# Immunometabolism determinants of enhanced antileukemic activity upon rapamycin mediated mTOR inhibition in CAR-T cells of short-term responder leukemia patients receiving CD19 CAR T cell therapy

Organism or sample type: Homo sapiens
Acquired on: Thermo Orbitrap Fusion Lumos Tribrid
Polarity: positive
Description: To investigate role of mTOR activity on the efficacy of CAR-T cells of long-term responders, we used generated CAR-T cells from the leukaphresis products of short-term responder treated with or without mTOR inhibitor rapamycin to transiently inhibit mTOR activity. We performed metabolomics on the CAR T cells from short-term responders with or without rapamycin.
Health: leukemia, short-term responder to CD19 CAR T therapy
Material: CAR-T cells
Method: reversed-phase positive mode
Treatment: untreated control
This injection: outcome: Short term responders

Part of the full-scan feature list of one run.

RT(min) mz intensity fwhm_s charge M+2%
1.10 1010.8589 2.8e6 2 - -
1.10 658.8374 2.7e6 4 - -
1.10 968.8779 2.5e6 3 - -
1.10 1002.8717 2.5e6 2 - -
1.10 719.3390 2.4e6 5 - -
1.10 624.8444 2.3e6 4 - -
1.10 964.7803 2.3e6 3 - -
1.11 690.9945 1.3e7 3 1 -
1.11 758.9818 1.1e7 3 1 -
1.11 826.9692 1.0e7 3 1 -
1.11 894.9560 7.6e6 3 1 -
1.11 738.9100 4.9e6 3 - -
1.11 866.8975 4.6e6 3 - -
1.11 696.9290 4.5e6 3 - -
1.11 638.9812 4.4e6 3 - -
1.11 628.9419 4.4e6 3 - -
1.11 670.9227 4.3e6 2 - -
1.11 636.9288 4.2e6 3 - -
1.11 772.9035 4.2e6 2 - -
1.11 730.9228 4.2e6 3 - -
1.11 874.8844 4.0e6 3 - -
1.11 704.9162 4.0e6 3 - -
1.11 806.8973 3.9e6 3 - -
1.11 840.8905 3.9e6 3 - -
1.11 666.8243 3.8e6 4 - -
1.11 692.8314 3.8e6 5 1 -
1.11 570.9936 3.6e6 3 - -
1.11 602.9353 3.6e6 2 - -
1.11 594.9483 3.5e6 3 - -
1.11 962.9438 3.4e6 2 - -
1.11 934.8846 3.3e6 2 - -
1.11 560.9542 3.3e6 2 - -
1.11 842.9427 3.2e6 3 - -
1.11 598.8368 3.2e6 4 - -
1.11 503.0063 3.1e6 3 - -
1.11 774.9560 3.0e6 3 - -
1.11 706.9683 2.8e6 3 - -
1.11 930.7864 2.6e6 4 - -
1.11 814.8838 2.3e6 3 - -
1.12 283.0699 8.3e7 4 1 4
1.12 351.0573 2.9e7 4 1 5
1.12 419.0450 2.6e7 3 1 -
1.12 299.0441 2.1e7 4 1 11
1.12 623.0072 2.0e7 3 1 -
1.12 277.0619 1.8e7 5 1 9
1.12 555.0196 1.8e7 3 1 -
1.12 487.0323 1.7e7 3 1 -
1.12 393.0833 8.4e6 9 1 16
1.12 367.0312 4.4e6 3 - -
1.12 435.0188 3.5e6 3 - -
1.12 910.9302 2.8e6 2 - -
1.13 261.0880 1.4e8 4 1 4
1.13 219.0267 6.5e6 3 - -
1.13 305.9609 5.5e6 2 - -
1.13 543.1506 5.4e6 2 - -
1.13 679.1255 3.7e6 2 - -
1.13 611.1381 3.6e6 2 - -
1.13 436.8798 3.0e6 3 - -
1.13 271.0401 2.9e6 2 - -
1.13 747.1127 2.5e6 2 - -
1.14 239.1061 1.7e8 4 1 4
1.14 203.0526 5.1e7 3 1 -
1.14 280.0920 1.7e7 2 1 -
1.14 206.0552 1.2e7 2 1 -
1.14 175.1190 1.1e7 9 - -
1.14 169.9858 9.4e6 3 - -
1.14 180.9040 3.4e6 3 - -
1.14 521.1683 3.1e6 2 - -
1.14 430.0664 3.0e6 2 - -
1.14 214.0062 2.4e6 2 - -
1.15 164.9300 1.7e7 3 - -
1.15 148.0039 1.2e7 3 - -
1.15 403.0287 9.7e6 2 - -
1.15 499.1866 8.8e6 2 - -
1.15 477.2046 8.6e6 2 - -
1.15 147.0765 7.1e6 3 - -
1.15 522.9873 6.0e6 2 - -
1.15 289.9449 5.1e6 3 - -
1.15 501.0056 4.1e6 2 - -
1.15 381.0466 3.7e6 2 - -
1.15 310.0569 3.6e6 4 - -
1.15 284.8888 3.6e6 2 - -
1.15 404.8476 3.2e6 2 - -
1.15 408.0846 3.2e6 2 - -
1.15 169.0584 2.8e6 2 - -
1.15 642.9462 2.8e6 2 - -
1.16 184.0734 3.8e7 3 1 -
1.16 148.0604 3.2e7 4 1 -
1.16 142.9481 2.5e7 4 - -
1.16 262.9068 1.7e7 3 - -
1.16 382.8656 1.1e7 2 - -
1.16 170.0424 8.4e6 4 1 -
1.16 104.1070 7.8e6 4 - -
1.16 192.0243 4.8e6 4 1 -
1.16 120.9661 4.2e6 5 - -
1.16 502.8244 3.9e6 2 - -
1.16 409.9035 3.3e6 2 - -
1.16 278.8808 2.8e6 3 - -
1.16 323.0115 2.5e6 2 - -
1.16 622.7831 2.4e6 2 - -
